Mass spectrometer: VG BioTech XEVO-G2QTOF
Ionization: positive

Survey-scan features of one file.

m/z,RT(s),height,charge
179.035,160,8.2e2,-
495.223,160,6.6e2,-
710.215,160,5.4e2,1
710.190,160,5.2e2,-
822.304,160,2.9e2,-
474.105,160,2.7e2,-
193.071,160,2.2e2,-
157.051,160,1.9e2,-
128.951,160,1.3e2,-
393.058,161,8.5e2,-
165.051,161,8.4e2,-
353.091,161,6.5e2,-
1117.220,161,6.3e2,-
871.226,161,3.8e2,-
135.043,161,3.2e2,-
167.068,161,2.7e2,-
139.039,161,2.3e2,-
337.095,161,2.0e2,-
207.103,163,4.8e2,-
762.116,163,3.5e2,-
335.073,163,2.9e2,-
297.137,164,5.2e2,-
325.091,164,4.3e2,-
273.062,164,3.9e2,-
207.138,164,3.7e2,-
803.149,164,2.7e2,-
151.074,164,2.7e2,-
706.164,164,2.0e2,-
808.115,164,1.7e2,-
747.157,165,3.6e2,-
197.082,165,3.5e2,-
320.169,165,2.1e2,-
325.114,165,1.9e2,-
97.027,165,1.8e2,-
85.028,165,1.7e2,-
207.098,167,5.6e2,-
127.039,167,3.6e2,-
676.160,167,3.4e2,-
183.098,167,1.4e2,-
674.147,168,5.5e2,-
